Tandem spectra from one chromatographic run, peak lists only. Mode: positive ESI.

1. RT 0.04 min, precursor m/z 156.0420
55.9352 33, 62.9603 20, 72.9378 396, 74.0970 146, 74.9380 24, 90.9482 210, 108.9584 56, 113.9638 539, 114.9659 39, 115.9641 33, 130.0631 143, 131.9743 389, 132.9766 43, 146.9612 32, 156.0420 1000

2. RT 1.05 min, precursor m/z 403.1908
55.0551 76, 70.0658 87, 84.0812 76, 86.0970 118, 101.0600 201, 177.1028 115, 396.3541 74, 403.1888 1000

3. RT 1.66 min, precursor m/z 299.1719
70.0658 130, 84.0812 94, 86.0968 86, 91.8998 60, 164.9391 65, 180.0886 76, 299.1709 1000

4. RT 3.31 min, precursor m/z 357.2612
70.0658 198, 72.0813 92, 84.0814 208, 86.0970 174, 116.0707 148, 133.0314 73, 198.1126 71, 214.9305 61, 218.0828 58, 313.1738 66, 322.3495 72, 336.9097 65, 340.2265 96, 353.7833 65, 357.2606 1000

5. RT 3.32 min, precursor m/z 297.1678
55.0549 49, 64.0787 40, 70.0656 54, 83.0499 59, 84.0813 152, 86.0972 105, 101.0597 74, 107.0493 48, 122.0603 111, 122.0963 53, 166.0496 71, 178.1227 140, 196.1327 66, 197.9658 44, 223.1086 57, 279.1568 156, 297.1649 1000

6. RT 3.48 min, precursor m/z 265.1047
70.0660 110, 84.0813 99, 98.1233 67, 111.9964 62, 112.0764 68, 112.1122 77, 219.1494 106, 221.1149 77, 247.1325 81, 265.1043 1000

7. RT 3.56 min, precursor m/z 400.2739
62.8856 77, 63.0894 83, 70.0657 273, 84.0813 279, 86.0968 133, 120.0810 205, 130.0859 104, 162.9458 96, 163.8294 97, 381.2607 233, 400.2737 1000

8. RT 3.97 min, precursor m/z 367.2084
69.8785 51, 84.0812 109, 286.7504 62, 344.8252 56, 367.2091 1000

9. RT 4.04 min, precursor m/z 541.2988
70.0658 139, 74.9214 75, 78.9808 58, 84.0814 71, 97.0260 68, 130.9964 76, 138.8241 68, 161.1687 69, 165.9944 78, 541.2993 1000

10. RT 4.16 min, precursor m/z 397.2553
55.9042 35, 81.0706 68, 95.0859 53, 107.0861 44, 109.1014 61, 131.0497 36, 135.1168 40, 159.1165 81, 161.1322 48, 173.1317 67, 199.1474 48, 379.2443 57, 379.2994 107, 397.2572 1000

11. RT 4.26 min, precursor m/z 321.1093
64.0023 50, 69.0706 63, 74.9214 54, 81.0705 102, 84.0812 62, 87.0044 62, 107.0857 59, 162.0551 68, 210.8566 66, 263.1394 64, 263.7037 66, 309.1380 78, 321.1090 1000

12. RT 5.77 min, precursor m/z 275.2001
70.0657 201, 81.0705 191, 88.0762 220, 93.0701 163, 95.0863 274, 106.0867 290, 107.0864 215, 119.0857 189, 133.1016 270, 147.1168 293, 149.0961 147, 161.1325 198, 239.1799 166, 253.1103 157, 256.2642 346, 257.1904 164, 271.1218 214, 275.2012 1000

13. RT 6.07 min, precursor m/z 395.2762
81.0708 51, 91.9000 53, 95.0861 123, 107.0856 104, 109.1016 62, 119.0857 95, 121.1016 71, 133.1012 62, 145.1013 68, 147.1170 94, 159.1169 75, 161.1321 101, 163.1480 56, 173.1326 139, 187.1486 118, 189.1647 62, 201.1640 81, 395.2770 1000

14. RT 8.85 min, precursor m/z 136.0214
58.9056 38, 83.9061 51, 91.0544 43, 94.9002 84, 95.0608 42, 107.0858 85, 109.0762 146, 136.0216 1000

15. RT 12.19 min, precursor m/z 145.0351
84.9603 125, 97.0081 78, 102.9706 32, 121.9663 137, 122.0194 1000, 145.0352 43

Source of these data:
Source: Rattus norvegicus
Instrument: Q Exactive
Strain: Sprague Dawley
Extract: methanol-water methanol-water (1:1)
Latitude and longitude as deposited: 42.06 N, 87.67 W
Method: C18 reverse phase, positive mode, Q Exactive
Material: feces
Time: time point 1
Treatment: control diet
Project: ONR Primary - Stool and Plasma
